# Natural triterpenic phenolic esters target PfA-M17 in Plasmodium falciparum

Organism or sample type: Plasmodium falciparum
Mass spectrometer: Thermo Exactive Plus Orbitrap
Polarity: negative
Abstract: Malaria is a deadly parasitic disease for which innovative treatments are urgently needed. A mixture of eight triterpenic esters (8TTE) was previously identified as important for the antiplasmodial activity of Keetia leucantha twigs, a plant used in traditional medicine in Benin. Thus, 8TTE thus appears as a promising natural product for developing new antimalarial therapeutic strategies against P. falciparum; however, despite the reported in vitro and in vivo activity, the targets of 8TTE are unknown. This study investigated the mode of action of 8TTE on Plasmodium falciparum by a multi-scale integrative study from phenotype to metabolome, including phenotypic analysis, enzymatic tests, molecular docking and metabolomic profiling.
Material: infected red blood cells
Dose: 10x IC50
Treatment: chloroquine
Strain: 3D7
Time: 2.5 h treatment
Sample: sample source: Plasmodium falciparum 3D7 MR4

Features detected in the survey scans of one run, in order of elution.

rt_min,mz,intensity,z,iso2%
19.40,349.211,5.1e5,-,-
19.40,680.591,3.4e5,-,-
19.40,633.493,3.1e5,-,-
19.41,415.316,2.5e6,1,-
19.41,583.503,1.7e6,1,-
19.41,668.482,1.4e6,1,-
19.41,624.456,1.3e6,1,-
19.41,723.561,1.1e6,1,-
19.41,555.471,9.4e5,-,-
19.41,592.539,9.0e5,-,-
19.41,721.545,9.0e5,1,-
19.41,647.534,8.8e5,1,-
19.41,663.466,8.7e5,1,-
19.41,624.528,8.2e5,1,-
19.41,569.487,7.7e5,1,-
19.41,649.488,6.9e5,-,-
19.41,688.487,6.2e5,1,-
19.41,716.531,5.7e5,-,-
19.41,656.482,5.7e5,-,-
19.41,614.435,5.1e5,-,-
19.41,537.461,4.9e5,-,-
19.41,318.208,4.9e5,-,-
19.41,269.222,4.9e5,-,-
19.41,485.430,4.8e5,-,-
19.41,682.461,4.2e5,-,-
19.41,640.560,3.7e5,-,-
19.41,621.518,3.5e5,-,-
19.42,373.232,2.1e6,1,-
19.42,611.534,1.1e6,1,-
19.42,473.282,1.1e6,-,-
19.42,652.489,1.1e6,1,25
19.42,692.482,8.5e5,-,-
19.42,719.529,8.3e5,1,-
19.42,402.338,7.4e5,-,-
19.42,557.487,5.9e5,-,-
19.42,610.550,5.8e5,-,-
19.42,739.556,5.8e5,1,-
19.42,362.282,4.7e5,-,-
19.42,721.507,4.4e5,-,-
19.42,649.550,4.2e5,-,-
19.42,330.246,4.2e5,-,-
19.42,257.186,4.1e5,-,-
19.42,666.539,3.9e5,-,-
19.42,679.499,3.6e5,-,-
19.42,366.300,3.5e5,-,-
19.42,313.212,3.6e6,1,-
19.42,357.274,3.4e6,1,-
19.42,356.206,2.5e6,1,-
19.42,386.326,2.4e6,-,-
19.42,665.519,1.2e6,1,-
19.42,694.570,1.1e6,1,-
19.42,579.471,8.2e5,-,-
19.42,543.221,7.4e5,-,-
19.42,472.286,6.3e5,-,-
19.42,720.513,6.1e5,-,-
19.42,623.497,6.1e5,-,-
19.42,651.528,5.9e5,-,-
19.42,640.523,5.3e5,-,-
19.42,707.492,5.2e5,-,-
19.42,681.477,5.1e5,-,-
19.42,626.545,5.0e5,-,-
19.42,553.456,4.5e5,-,-
19.42,413.336,4.2e5,-,-
19.42,573.482,3.9e5,-,-
19.42,430.279,3.3e5,-,-
19.42,403.235,3.2e5,-,-
19.42,706.497,3.1e5,-,-
19.42,311.185,3.1e5,-,-
19.43,290.196,2.0e6,-,-
19.43,716.482,1.5e6,1,-
19.43,527.477,1.5e6,1,-
19.43,681.513,9.2e5,1,-
19.43,665.483,9.0e5,1,35
19.43,607.503,8.0e5,1,-
19.43,662.581,7.2e5,1,-
19.43,690.503,7.1e5,-,-
19.43,270.195,5.7e5,-,-
19.43,519.450,4.5e5,-,-
19.43,429.275,4.4e5,-,-
19.43,723.524,4.2e5,-,-
19.43,707.529,3.9e5,-,-
19.43,650.543,3.9e5,-,-
19.43,597.519,3.9e5,-,-
19.43,353.251,3.6e5,-,-
19.43,323.196,3.6e5,-,-
19.44,320.222,2.5e6,1,-
19.44,593.523,2.0e6,1,-
19.44,634.477,1.1e6,1,-
19.44,664.451,5.4e5,-,-
19.44,336.289,5.1e5,-,-
19.44,331.120,3.6e5,-,-
19.44,297.253,3.2e5,-,-
19.45,636.456,3.7e6,1,-
19.45,595.503,3.3e6,1,-
19.45,408.237,2.0e6,1,-
19.45,678.466,5.9e5,-,-
19.45,364.259,3.9e5,-,-
19.45,566.451,3.8e5,-,-
19.46,568.430,2.5e6,1,-
19.46,535.409,1.5e6,1,-
19.46,469.362,1.5e6,1,-
19.46,703.534,1.4e6,1,-
19.46,625.513,1.0e6,1,-
19.46,617.414,7.5e5,-,-
19.46,495.342,6.9e5,-,-
19.46,553.420,6.4e5,-,-
19.46,549.388,6.3e5,-,-
19.46,691.497,5.5e5,-,-
19.46,497.357,5.3e5,-,-
19.46,591.435,4.3e5,-,-
19.46,737.541,4.1e5,-,-
19.46,594.409,4.0e5,-,-
19.46,565.383,3.8e5,-,-
19.46,557.414,3.7e5,-,-
19.46,634.439,3.3e5,-,-
19.47,325.201,3.0e6,1,-
19.47,551.404,2.9e6,1,-
19.47,567.399,2.2e6,1,-
19.47,331.230,9.6e5,-,-
19.47,374.214,8.4e5,-,-
19.47,499.373,7.9e5,-,-
19.47,355.295,7.8e5,-,-
19.47,330.207,7.0e5,-,-
19.47,569.415,6.8e5,-,-
19.47,620.461,4.8e5,-,-
19.47,299.268,4.7e5,-,-
19.47,515.367,4.4e5,-,-
19.47,550.420,4.4e5,-,-
19.47,622.477,4.1e5,-,-
19.47,400.288,3.4e5,-,-
19.47,612.456,3.2e5,-,-
19.47,388.232,3.1e5,-,-
19.48,265.191,2.3e6,1,-
19.48,581.414,2.0e6,1,-
19.48,604.467,2.0e6,1,-
19.48,360.218,1.8e6,-,-
19.48,359.290,1.7e6,1,-
19.48,592.430,1.4e6,1,-
19.48,263.212,9.7e5,-,-
19.48,565.419,9.5e5,-,-
19.48,357.227,9.3e5,-,-
19.48,384.274,8.8e5,-,-
19.48,566.414,8.1e5,-,-
19.48,452.384,7.0e5,-,-
19.48,372.248,5.8e5,-,-
19.48,582.409,5.0e5,-,-
19.48,527.368,4.4e5,-,-
19.48,277.191,4.0e5,-,-
19.48,426.303,3.5e5,-,-
19.48,621.445,3.5e5,-,-
19.48,652.451,3.3e5,-,-
19.48,638.507,3.2e5,-,-
19.48,327.179,3.2e5,-,-
19.48,371.325,3.2e5,-,-
19.49,323.233,3.1e6,1,-
19.49,384.257,1.9e6,-,-
19.49,622.440,1.4e6,1,-
19.49,638.472,1.0e6,1,-
19.49,598.441,7.8e5,-,-
19.49,620.424,7.8e5,-,-
19.49,404.225,7.2e5,-,-
19.49,618.445,5.4e5,-,-
19.49,341.315,4.6e5,-,-
19.49,564.398,4.5e5,-,-
19.49,624.492,3.5e5,-,-
19.49,630.445,3.5e5,-,-
19.49,263.128,3.4e5,-,-
19.49,403.228,3.3e5,-,-
19.49,555.399,3.2e5,-,-
19.49,585.409,3.1e5,-,-
19.50,293.186,1.2e6,-,-
19.50,328.239,3.9e5,-,-
19.51,279.159,3.4e6,1,-
19.51,609.456,2.8e6,1,-
19.51,536.368,2.7e6,1,-
19.51,603.435,2.5e6,1,-
19.51,294.206,2.1e6,1,-
19.51,409.269,2.0e6,1,-
19.51,280.178,1.7e6,-,-
19.51,597.409,8.0e5,-,-
19.51,395.254,8.0e5,-,-
19.51,265.180,7.4e5,-,-
19.51,295.238,6.7e5,-,-
19.51,589.383,6.6e5,-,-
19.51,356.262,5.8e5,-,-
19.51,648.456,5.7e5,-,-
19.51,606.409,5.0e5,-,-
19.51,702.503,4.8e5,-,-
19.51,484.410,4.6e5,-,-
19.51,483.305,4.6e5,-,-
19.51,552.399,4.5e5,-,-
19.51,451.316,4.4e5,-,-
19.51,301.248,3.7e5,-,-
19.51,619.441,3.7e5,-,-
19.51,612.419,3.5e5,-,-
19.51,310.237,3.5e5,-,-
19.51,636.419,3.5e5,-,-
19.51,326.243,3.2e5,-,-
19.52,435.284,3.3e6,1,-
19.52,636.529,2.3e6,1,-
19.52,349.248,1.7e6,1,-
19.52,633.445,1.6e6,1,-
19.52,287.204,5.2e5,-,-
19.52,745.509,4.8e5,-,-
19.52,258.170,4.0e5,-,-
19.52,275.128,3.7e5,-,-
19.52,427.243,3.7e5,-,-
19.53,422.289,1.3e6,1,-
19.53,588.399,6.0e5,-,-
19.53,525.352,3.7e5,-,-
19.53,368.290,3.6e5,-,-
19.53,550.384,3.4e5,-,-
19.53,349.212,3.3e5,-,-
19.53,380.290,3.2e5,-,-
19.53,476.336,3.2e5,-,-
19.54,316.226,1.9e6,1,99
19.54,661.549,1.6e6,1,-
19.54,401.336,1.4e6,-,-
19.54,306.206,1.1e6,-,-
19.54,644.461,9.6e5,1,-
19.54,359.225,4.2e5,-,-
19.54,617.451,3.8e5,-,-
19.55,385.305,3.8e6,1,-
19.55,278.175,3.2e6,1,-
19.55,332.221,1.9e6,1,-
19.55,590.415,1.1e6,1,-
19.55,370.214,1.1e6,1,44
19.55,747.561,4.7e5,-,-
19.55,433.269,4.2e5,-,-
19.55,669.482,4.0e5,-,-
19.55,367.222,3.4e5,-,-
19.55,388.269,3.3e5,-,-
19.56,369.310,1.7e6,1,-
19.56,441.404,1.3e6,1,-
19.56,615.435,6.7e5,-,-
19.56,386.209,4.9e5,-,-
19.56,631.430,3.8e5,-,-
19.56,406.258,3.2e5,-,-
19.56,322.237,1.0e6,-,-
19.56,258.206,5.5e5,-,-
19.56,466.363,4.0e5,-,-
19.56,281.186,3.8e5,-,-
19.56,677.544,3.8e5,-,-
19.57,346.222,3.0e6,1,-
19.57,326.196,2.4e6,-,-
19.57,316.248,1.4e6,-,-
19.57,413.264,8.9e5,-,-
19.57,470.394,7.9e5,-,-
19.57,334.201,5.7e5,-,-
19.57,342.208,5.2e5,-,-
19.57,305.207,5.1e5,-,-
19.57,465.295,4.6e5,-,-
19.57,577.383,4.3e5,-,-
19.57,256.227,4.2e5,-,-
19.57,494.394,3.7e5,-,-
19.57,286.237,3.4e5,-,-
19.57,333.253,3.3e5,-,-
19.57,416.300,3.2e5,-,-
19.57,340.231,3.1e5,-,-
19.58,329.243,3.9e6,1,-
19.58,325.248,1.8e6,1,-
19.58,561.388,8.8e5,1,-
19.58,343.223,8.5e5,-,-
19.58,271.201,4.9e5,-,-
19.58,526.456,4.6e5,-,-
19.58,354.245,4.1e5,-,-
19.58,451.352,4.1e5,-,-
19.58,280.227,3.7e5,-,-
19.58,374.253,3.3e5,-,-
19.59,347.232,1.2e6,1,-
19.59,542.476,5.0e5,-,-
19.59,291.206,4.0e5,-,-
19.59,368.206,3.7e5,-,-
19.59,361.225,3.3e5,-,-
19.60,575.404,1.6e6,1,-
19.60,400.232,1.2e6,1,-
19.60,579.399,9.8e5,1,-
19.60,392.242,9.8e5,-,-
19.60,373.221,9.1e5,-,-
19.60,364.211,8.1e5,-,-
19.60,427.352,7.1e5,-,-
19.60,431.310,6.7e5,-,-
19.60,306.183,5.5e5,-,-
19.60,293.222,4.8e5,-,-
19.60,629.450,4.4e5,-,-
19.60,345.274,4.2e5,-,-
19.60,510.377,3.5e5,-,-
19.60,414.284,3.3e5,-,-
19.61,521.357,2.7e6,1,-
19.61,563.404,2.1e6,1,-
19.61,589.419,1.9e6,1,-
19.61,384.237,1.6e6,1,-
19.61,389.243,1.5e6,1,-
19.61,594.446,1.4e6,1,-
19.61,341.195,1.3e6,-,-
19.61,336.217,1.2e6,-,-
19.61,316.167,1.2e6,-,-
19.61,507.341,9.7e5,1,-
19.61,355.225,9.7e5,-,-
19.61,537.388,7.7e5,-,-
19.61,579.471,7.1e5,-,-
19.61,331.222,6.3e5,-,-
19.61,276.196,5.8e5,-,-
19.61,377.243,5.1e5,-,-
19.61,412.316,5.0e5,-,-
19.61,523.373,4.8e5,-,-
19.61,649.440,4.7e5,-,-
19.61,412.232,4.6e5,-,-
19.61,264.159,4.3e5,-,-
19.61,570.446,4.3e5,-,-
19.61,536.404,4.0e5,-,-
19.61,605.414,3.8e5,-,-
19.61,552.408,3.6e5,-,-
19.61,495.378,3.5e5,-,-
19.61,424.268,3.3e5,-,-
19.61,457.363,3.2e5,-,-
19.62,358.258,3.7e6,1,-
19.62,593.414,2.9e6,1,-
19.62,581.414,2.1e6,1,-
19.62,509.357,1.9e6,1,-
19.62,565.419,1.9e6,1,-
19.62,403.258,1.4e6,1,-
19.62,362.280,8.4e5,-,-
19.62,357.190,7.7e5,-,-
19.62,436.304,6.5e5,-,-
19.62,387.248,6.3e5,-,-
19.62,662.472,5.5e5,-,-
19.62,591.399,4.7e5,-,-
19.62,579.435,4.3e5,-,-
19.62,524.404,4.1e5,-,-
19.62,568.503,3.9e5,-,-
19.62,509.393,3.8e5,-,-
19.62,523.409,3.6e5,-,-
19.62,454.315,3.4e5,-,-
19.62,442.315,3.3e5,-,-
19.62,265.199,3.2e5,-,-
19.63,440.336,2.5e6,1,-
19.63,577.419,2.5e6,1,-
19.63,338.232,1.8e6,1,-
19.63,386.253,1.7e6,1,-
19.63,452.336,1.2e6,-,-
19.63,424.305,1.2e6,1,-
19.63,553.420,9.3e5,-,-
19.63,369.245,7.7e5,-,-
19.63,438.284,7.4e5,-,-
19.63,567.471,6.3e5,-,-
19.63,619.430,5.1e5,-,-
19.63,440.300,4.1e5,-,-
19.63,846.619,3.8e5,-,-
19.63,410.289,3.6e5,-,-
19.63,535.373,3.5e5,-,-
19.63,595.466,3.3e5,-,-
19.63,278.211,3.2e5,-,-
19.64,356.279,4.4e5,-,-
19.64,385.233,4.3e5,-,-
19.64,548.404,3.1e5,-,-
19.65,680.591,8.0e5,-,-
19.65,662.581,7.9e5,1,-
19.65,350.279,7.2e5,-,-
19.65,373.224,4.3e5,-,-
19.65,647.533,3.7e5,-,-
19.65,304.190,3.3e5,-,-
19.66,595.503,3.3e6,1,-
19.66,597.519,2.5e6,1,-
19.66,640.524,4.5e5,-,-
19.66,635.533,4.4e5,-,-
19.67,611.534,1.3e6,1,-
19.67,696.586,1.0e6,1,-
19.67,664.560,1.0e6,-,-
19.67,649.549,6.9e5,-,-
19.67,593.523,6.7e5,1,-
19.67,704.554,4.5e5,-,-
19.67,676.560,3.2e5,-,-
19.68,626.544,2.9e6,1,-
19.68,432.329,2.4e6,1,-
19.68,290.175,1.2e6,-,-
19.68,555.471,1.0e6,1,-
19.68,585.518,8.9e5,-,-
19.68,612.527,8.6e5,-,-
19.68,386.326,8.4e5,-,-
19.68,408.307,6.9e5,-,-
19.68,485.430,6.8e5,-,-
19.68,576.508,6.1e5,-,-
19.68,573.482,6.0e5,-,-
19.68,678.575,6.0e5,-,-
19.68,692.555,5.9e5,1,-
19.68,636.565,5.0e5,-,-
19.68,537.461,4.2e5,-,-
19.68,677.544,4.1e5,-,-
19.68,357.246,4.0e5,-,-
19.68,652.560,4.0e5,-,-
19.68,417.331,3.8e5,-,-
19.68,313.184,3.2e5,-,-
19.69,640.560,1.7e6,1,-
19.69,431.332,1.2e6,-,-
19.69,453.368,8.4e5,1,-
19.69,403.271,5.6e5,-,-
19.69,309.253,5.5e5,-,-
19.69,694.571,5.1e5,-,-
19.69,553.456,5.0e5,-,-
